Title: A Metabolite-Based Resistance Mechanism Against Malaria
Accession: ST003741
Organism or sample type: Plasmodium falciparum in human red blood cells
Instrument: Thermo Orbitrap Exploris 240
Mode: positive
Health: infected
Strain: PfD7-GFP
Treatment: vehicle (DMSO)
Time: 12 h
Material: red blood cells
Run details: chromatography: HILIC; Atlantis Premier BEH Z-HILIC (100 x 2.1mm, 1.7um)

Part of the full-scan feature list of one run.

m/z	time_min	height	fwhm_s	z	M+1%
129.1020	9.85	1.5e5	9	-	-
406.1312	9.85	1.4e5	6	-	-
422.1051	9.85	8.1e4	7	-	-
113.1071	9.87	3.6e5	18	-	-
203.2226	9.87	1.5e5	36	-	-
90.9764	9.87	6.3e4	7	-	-
368.2190	9.89	8.7e4	6	-	-
247.1082	9.90	4.6e5	14	1	8
194.1172	9.90	3.2e5	29	-	-
184.1805	9.90	1.6e5	26	-	-
167.0124	9.90	1.5e5	13	-	-
118.0860	9.92	4.0e5	14	-	-
76.0391	9.92	3.2e5	11	-	-
212.1389	9.92	2.9e5	4	-	-
115.1227	9.92	2.8e5	9	-	-
154.1336	9.92	1.9e5	14	1	9
162.1122	9.93	7.6e4	18	-	-
472.2393	9.93	6.0e4	10	1	37
192.0433	9.95	7.0e4	11	-	-
198.1172	9.95	6.3e4	13	-	-
147.0721	9.96	1.4e5	6	-	-
527.1414	9.96	9.7e4	12	1	22
147.0706	9.96	6.1e4	8	-	-
252.1438	9.98	1.4e5	11	1	13
619.0181	9.98	6.0e4	13	-	-
540.0950	9.98	5.8e4	10	-	-
147.0800	9.99	1.9e5	7	-	-
250.0948	9.99	1.4e5	12	1	11
349.0646	9.99	1.1e5	10	-	-
375.0649	9.99	7.6e4	13	-	-
385.1745	10.01	4.0e5	9	1	15
359.0908	10.01	2.3e5	12	-	-
337.1089	10.01	2.0e5	9	1	11
152.0315	10.01	1.8e5	7	-	-
151.0475	10.01	1.6e5	7	-	-
372.0442	10.01	1.5e5	10	-	-
371.0466	10.01	1.4e5	10	-	-
495.1335	10.01	1.1e5	7	-	-
167.0214	10.01	1.1e5	7	-	-
293.0838	10.01	8.7e4	9	-	-
245.9929	10.01	8.2e4	13	-	-
300.0837	10.01	6.9e4	13	-	-
244.0223	10.01	5.7e4	12	-	-
84.0442	10.02	5.4e5	7	1	5
225.1264	10.02	3.7e5	11	1	9
114.0659	10.02	3.3e5	15	-	-
315.1270	10.02	3.0e5	7	1	11
477.1608	10.02	2.8e5	6	1	14
148.0732	10.02	2.1e5	7	-	-
101.0707	10.02	2.1e5	7	-	-
331.0919	10.02	1.8e5	10	1	13
350.0624	10.02	1.6e5	9	1	9
492.1253	10.02	1.4e5	7	1	23
514.1072	10.02	1.3e5	9	1	15
346.0564	10.02	1.2e5	9	-	-
496.1309	10.02	1.1e5	7	1	44
245.0201	10.02	9.6e4	13	-	-
518.1129	10.02	7.9e4	8	-	-
373.0418	10.02	7.7e4	8	-	-
293.1451	10.02	7.3e4	6	-	-
70.0650	10.02	7.2e4	45	-	-
682.1579	10.02	7.0e4	8	1	39
499.1427	10.04	1.4e5	8	1	21
505.1596	10.04	8.9e4	10	1	24
234.1209	10.04	8.2e4	12	-	-
521.1241	10.04	7.4e4	10	-	-
207.0139	10.05	3.2e5	13	-	-
231.0284	10.05	5.9e4	13	-	-
226.0496	10.07	7.6e4	13	-	-
353.0738	10.07	6.8e4	13	-	-
253.0104	10.09	7.6e4	6	-	-
115.1227	10.12	2.8e5	57	-	-
192.9982	10.21	2.6e5	10	1	4
331.0596	10.22	1.7e5	9	1	8
322.0313	10.22	1.2e5	7	-	-
344.0131	10.22	1.1e5	8	-	-
252.1438	10.22	7.9e4	9	-	-
479.0777	10.22	6.9e4	7	-	-
116.0340	10.22	6.4e4	7	-	-
87.0551	10.24	3.0e5	8	-	-
72.0806	10.24	2.2e5	14	-	-
303.0606	10.24	2.0e5	8	1	11
155.0424	10.24	1.9e5	5	-	-
171.0163	10.24	1.4e5	5	-	-
284.1060	10.24	1.2e5	7	-	-
318.0251	10.24	1.0e5	7	-	-
434.1267	10.24	1.0e5	6	-	-
343.0153	10.24	9.7e4	8	-	-
321.0334	10.24	9.6e4	6	-	-
435.1140	10.24	8.3e4	6	-	-
347.0334	10.24	7.3e4	9	-	-
472.0602	10.24	7.2e4	6	1	36
485.0946	10.24	6.1e4	8	-	-
225.1264	10.25	3.2e5	8	-	-
325.0426	10.25	1.1e5	9	-	-
537.1939	10.25	6.7e4	6	-	-
88.0391	10.25	6.5e4	9	-	-
217.0128	10.25	6.4e4	11	-	-
212.0339	10.25	5.7e4	11	-	-
457.0958	10.25	5.7e4	7	-	-
75.0996	10.27	3.9e5	18	-	-
113.1071	10.27	3.2e5	38	-	-
247.1083	10.27	3.2e5	9	1	10
114.0659	10.27	3.1e5	42	-	-
104.1068	10.27	6.3e4	10	-	-
700.8606	10.29	9.6e4	16	2	64
110.0567	10.29	9.2e4	8	-	-
60.0442	10.30	1.3e5	18	-	-
365.1048	10.30	8.2e4	12	-	-
88.0755	10.32	2.2e5	91	-	-
146.1649	10.32	1.5e5	43	-	-
150.0135	10.32	9.4e4	7	-	-
185.9830	10.36	3.5e5	21	-	-
74.0971	10.41	1.9e5	4	-	-
245.1128	10.41	1.7e5	11	1	15
276.1549	10.44	6.9e4	10	-	-
189.1342	10.49	1.6e5	9	1	9
195.1544	10.49	1.0e5	10	-	-
247.0573	10.50	1.6e5	6	1	6
386.1123	10.52	5.6e4	7	-	-
593.3444	10.53	9.4e4	15	2	60
384.1872	10.55	1.5e5	8	1	18
365.1047	10.62	1.6e5	7	1	12
433.0922	10.62	1.4e5	8	1	16
449.0660	10.62	6.4e4	8	-	-
255.1005	10.64	4.9e5	8	1	8
323.1444	10.64	3.1e5	9	1	13
344.0905	10.64	1.1e5	8	1	14
427.0752	10.64	9.6e4	8	-	-
345.1260	10.64	6.2e4	7	-	-
217.0614	10.72	1.2e5	8	-	-
240.1373	10.73	6.1e4	8	-	-
113.1071	10.75	3.2e5	40	-	-
274.0918	10.76	4.1e5	8	1	12
375.2232	10.76	3.0e5	8	1	18
292.1022	10.76	9.2e4	8	1	17
314.0842	10.78	1.5e5	9	1	13
176.1026	10.85	5.2e5	9	1	7
159.0761	10.85	1.1e5	9	-	-
198.0846	10.87	1.6e5	10	1	6
194.1172	10.88	2.6e5	6	-	-
370.0517	10.90	1.9e5	16	1	14
214.0585	10.91	1.1e5	5	-	-
392.0336	10.91	7.1e4	14	-	-
153.0769	10.93	3.3e5	4	-	-
118.0860	10.96	4.2e5	97	-	-
194.1172	10.96	2.7e5	12	-	-
207.9979	10.96	1.4e5	12	-	-
361.0588	10.96	1.2e5	10	1	12
890.7041	10.96	6.0e4	6	-	-
192.0240	10.98	4.9e5	9	1	5
263.0822	10.98	1.7e5	9	1	11
524.2818	10.98	1.5e5	7	1	26
218.1244	10.98	1.4e5	6	-	-
148.0561	10.98	1.1e5	3	-	-
227.0336	10.98	1.1e5	13	-	-
147.0762	10.98	9.9e4	9	-	-
333.0600	10.99	2.9e5	8	1	10
374.0123	10.99	1.3e5	8	-	-
277.0614	10.99	1.2e5	9	-	-
373.0146	10.99	1.1e5	9	-	-
355.0419	10.99	8.1e4	10	-	-
353.0281	10.99	7.7e4	8	-	-
170.0421	10.99	7.1e4	7	-	-
502.0947	10.99	6.6e4	8	-	-
247.1083	10.99	6.5e4	9	-	-
290.1342	10.99	6.2e4	6	-	-
246.0041	10.99	6.2e4	11	-	-
431.0273	10.99	6.0e4	9	-	-
186.0160	10.99	5.7e4	6	-	-
84.0442	11.01	5.4e5	7	1	4
102.0547	11.01	3.4e5	7	1	5
225.1264	11.01	2.9e5	8	1	8
352.0305	11.01	2.2e5	7	1	14
351.0327	11.01	2.0e5	8	-	-
495.0774	11.01	1.4e5	7	1	20
480.1128	11.01	1.2e5	7	1	18
517.0592	11.01	9.0e4	7	1	21
142.9383	11.01	7.0e4	23	-	-
311.9732	11.01	6.1e4	11	-	-
233.1604	11.02	1.5e5	7	-	-
231.0971	11.02	1.1e5	14	-	-
114.0660	11.04	2.9e5	41	-	-
439.1792	11.04	1.2e5	9	1	20
455.1531	11.04	7.6e4	7	1	20
177.0867	11.04	5.7e4	7	-	-
283.1430	11.05	1.0e5	4	-	-
261.0875	11.05	6.2e4	10	-	-
397.2050	11.07	1.0e5	7	1	19
216.0628	11.11	5.1e5	7	1	6
238.0447	11.11	1.6e5	8	-	-
194.1172	11.13	2.5e5	12	-	-
325.0426	11.21	5.8e4	13	-	-
369.0754	11.25	1.4e5	7	-	-
654.1769	11.30	6.1e4	6	-	-
346.0464	11.33	5.4e5	7	1	12
198.1234	11.33	4.2e5	10	-	-
615.1738	11.33	4.1e5	6	-	-
309.0885	11.33	1.3e5	8	-	-
364.0103	11.33	7.5e4	8	-	-
409.1534	11.33	6.0e4	6	-	-
179.0482	11.33	5.8e4	7	-	-
637.1559	11.35	2.6e5	6	1	27
659.1379	11.35	9.1e4	7	1	28
365.0079	11.35	6.5e4	9	-	-
352.0544	11.36	2.8e5	11	1	9
346.0376	11.36	1.2e5	8	-	-
368.0283	11.36	1.2e5	12	-	-
374.0363	11.36	7.2e4	13	-	-
194.1172	11.41	2.4e5	7	-	-
206.6532	11.41	1.5e5	6	-	-
171.1489	11.47	2.2e5	35	-	-
252.1074	11.48	1.5e5	6	1	9
309.1288	11.48	1.4e5	7	1	13
457.1679	11.53	7.8e4	9	1	19
182.1649	11.59	5.0e5	4	1	10
143.1540	11.59	4.5e5	3	-	-
156.1493	11.59	3.1e5	5	1	11
157.1332	11.59	2.3e5	3	-	-
70.0650	11.59	8.3e4	76	-	-
179.6296	11.59	7.5e4	6	-	-
134.1173	11.59	6.9e4	45	-	-
322.2584	11.59	6.3e4	19	-	-
104.1068	11.59	6.1e4	7	-	-
332.1382	11.59	6.1e4	15	-	-
255.1448	11.59	5.6e4	8	-	-
102.1275	11.61	4.5e5	5	1	6
114.0911	11.61	3.2e5	5	-	-
117.1384	11.61	2.6e5	4	-	-
116.1068	11.61	2.5e5	4	-	-
240.1802	11.61	2.3e5	10	1	9
100.1118	11.61	2.2e5	44	-	-
284.2063	11.61	2.2e5	5	1	15
474.1029	11.61	2.2e5	7	1	20
144.1381	11.61	1.9e5	4	-	-
210.1961	11.61	1.8e5	4	-	-
145.1697	11.61	1.8e5	4	-	-
159.1489	11.61	1.6e5	4	-	-
118.1224	11.61	1.4e5	4	-	-
158.1649	11.61	1.2e5	4	-	-
141.1384	11.61	9.8e4	4	-	-
185.1645	11.61	8.8e4	6	-	-
797.0525	11.61	8.6e4	5	-	-
212.2118	11.61	8.6e4	4	-	-
708.5101	11.61	8.2e4	5	1	50
98.0962	11.61	7.6e4	4	-	-
186.1961	11.61	7.6e4	4	-	-
87.0915	11.61	7.5e4	5	-	-
328.2324	11.61	7.2e4	4	-	-
89.1071	11.61	7.2e4	6	-	-
364.3415	11.61	6.3e4	28	-	-
118.0860	11.64	4.1e5	6	-	-
144.9819	11.64	7.6e4	18	-	-
115.1228	11.65	4.2e5	11	-	-
852.1384	11.65	9.0e4	6	-	-
890.8821	11.65	8.1e4	25	-	-
841.6653	11.67	6.3e4	8	-	-
375.2233	11.68	5.6e4	11	-	-
411.2960	11.70	1.1e5	18	-	-
370.2462	11.70	7.1e4	11	-	-
88.0755	11.71	2.8e5	30	-	-
305.3027	11.71	1.7e5	324	-	-
799.1569	11.71	7.4e4	6	-	-
797.2109	11.71	7.0e4	4	-	-
757.4000	11.71	6.6e4	6	-	-
184.1805	11.73	2.6e5	80	-	-
890.5280	11.73	1.2e5	19	-	-
180.1314	11.73	7.0e4	6	-	-
137.0455	11.74	2.0e5	5	-	-
334.3373	11.74	6.0e4	84	-	-
118.0860	11.76	4.3e5	6	-	-
125.9860	11.76	2.8e5	47	-	-
890.9989	11.76	7.3e4	8	-	-
852.3054	11.76	7.1e4	11	-	-
206.6503	11.77	9.8e4	15	-	-
199.6414	11.77	7.1e4	12	-	-
113.1071	11.79	4.1e5	6	-	-
446.2601	11.79	1.9e5	8	1	24
223.6337	11.79	1.7e5	8	-	-
890.7047	11.79	1.6e5	10	-	-
841.1663	11.79	1.2e5	7	3	99
357.2301	11.79	8.9e4	12	1	35
797.0006	11.81	1.1e5	13	-	-
490.2500	11.81	1.0e5	7	-	-
428.0272	11.81	8.9e4	17	-	-
388.2535	11.81	6.8e4	135	-	-
438.3782	11.81	6.8e4	216	-	-
253.0849	11.81	6.5e4	7	-	-
893.1737	11.81	6.2e4	10	-	-
194.1172	11.82	4.5e5	18	-	-
189.1343	11.82	1.1e5	6	-	-
408.9916	11.82	9.5e4	18	-	-
309.1289	11.82	7.5e4	7	-	-
89.3129	11.82	6.6e4	12	-	-
394.3522	11.82	6.1e4	107	-	-
393.0176	11.84	1.8e5	17	1	12
303.0675	11.84	1.4e5	6	-	-
350.0509	11.84	1.1e5	12	-	-
273.1382	11.84	6.9e4	20	-	-
697.1002	11.85	4.8e5	9	1	25
358.2464	11.85	3.6e5	15	-	-
357.2607	11.85	2.1e5	13	1	19
76.0391	11.85	1.9e5	135	-	-
428.2859	11.85	1.6e5	11	1	27
841.4440	11.85	1.6e5	8	-	-
179.6268	11.85	1.2e5	13	-	-
97.0758	11.85	9.9e4	240	-	-
757.3512	11.85	9.0e4	6	-	-
180.1313	11.85	8.9e4	4	-	-
217.1042	11.85	7.6e4	83	-	-
741.0641	11.85	5.6e4	12	-	-
137.0455	11.87	5.2e5	14	-	-
387.0096	11.87	2.4e5	15	-	-
357.2637	11.87	2.3e5	13	1	17
74.0979	11.87	1.1e5	4	-	-
797.3161	11.87	8.4e4	16	-	-
620.0211	11.87	8.4e4	36	-	-
482.4043	11.87	6.0e4	124	-	-
118.0860	11.88	5.4e5	17	1	9
482.0911	11.88	3.8e5	7	1	17
115.1227	11.88	3.5e5	24	-	-
719.0821	11.88	2.1e5	11	1	27
375.3211	11.88	1.4e5	29	1	22
374.3008	11.88	1.3e5	25	1	30
138.0580	11.88	1.1e5	8	-	-
520.0379	11.88	9.1e4	6	-	-
432.0560	11.88	8.2e4	6	-	-
178.0084	11.88	6.7e4	13	-	-
113.1071	11.90	4.2e5	16	-	-
88.0391	11.90	7.8e4	8	-	-
843.6663	11.90	6.7e4	8	-	-
273.9879	11.90	6.2e4	10	-	-
349.0406	11.90	6.1e4	12	-	-
394.1118	11.90	5.7e4	17	-	-
619.3524	11.91	3.0e5	40	-	-
841.2770	11.91	1.3e5	7	-	-
203.1386	11.91	6.3e4	7	-	-
205.0815	11.93	1.5e5	6	-	-
841.5557	11.93	7.4e4	19	-	-
336.1396	11.96	2.1e5	7	1	16
619.6868	11.96	1.7e5	40	-	-
249.1077	11.97	1.8e5	7	-	-
619.0180	12.01	3.0e5	39	-	-
364.1167	12.01	6.0e4	6	-	-
173.0782	12.07	6.0e4	41	-	-
504.1230	12.08	2.3e5	9	1	19
526.1049	12.08	8.7e4	9	-	-
113.1071	12.10	3.6e5	5	-	-
194.0323	12.10	2.1e5	6	-	-
200.0403	12.10	1.8e5	8	-	-
274.1030	12.10	1.6e5	7	-	-
161.0932	12.10	1.4e5	9	-	-
184.0785	12.10	1.0e5	8	-	-
263.0822	12.10	6.9e4	8	-	-
891.0584	12.10	6.7e4	13	-	-
216.0142	12.10	5.9e4	9	-	-
115.0878	12.11	2.8e5	9	-	-
157.0735	12.11	2.2e5	8	-	-
254.9933	12.11	1.8e5	10	-	-
258.0015	12.11	1.4e5	10	-	-
240.0288	12.11	1.0e5	9	-	-
203.2227	12.11	9.3e4	9	-	-
259.9969	12.11	7.1e4	9	-	-
490.2501	12.13	3.8e5	7	1	19
306.1291	12.13	9.9e4	6	-	-
111.0551	12.13	9.5e4	12	-	-
258.9994	12.13	8.3e4	9	-	-
759.2502	12.13	6.1e4	5	-	-
156.0813	12.14	1.4e5	4	-	-
796.9467	12.14	1.1e5	13	-	-
73.7910	12.14	1.0e5	5	-	-
260.1965	12.14	8.7e4	6	-	-
103.1227	12.14	8.4e4	42	-	-
195.1225	12.16	3.1e5	87	-	-
189.1539	12.16	2.4e5	10	-	-
890.6464	12.16	1.8e5	12	-	-
890.9410	12.16	1.4e5	6	-	-
130.0860	12.17	3.8e5	6	-	-
83.0602	12.17	2.1e5	377	-	-
840.9985	12.17	1.2e5	6	-	-
84.0805	12.17	6.9e4	9	-	-
797.0530	12.19	1.9e5	13	-	-
757.2499	12.19	1.0e5	12	-	-
843.8901	12.19	6.6e4	7	-	-
857.3677	12.19	6.6e4	13	-	-
797.4208	12.19	5.8e4	12	-	-
574.0935	12.22	2.5e5	8	1	18
841.1105	12.22	1.2e5	16	-	-
256.1751	12.22	1.1e5	359	-	-
191.0659	12.22	1.1e5	7	-	-
189.1521	12.22	1.1e5	8	-	-
708.0791	12.22	9.9e4	7	1	23
841.6669	12.22	8.2e4	8	-	-
890.5870	12.24	2.5e5	9	-	-
664.1446	12.24	1.6e5	11	-	-
206.6532	12.24	1.1e5	13	-	-
890.5282	12.24	1.0e5	10	-	-
172.0714	12.24	9.1e4	8	-	-
759.4003	12.24	7.6e4	10	-	-
843.6660	12.24	7.1e4	17	-	-
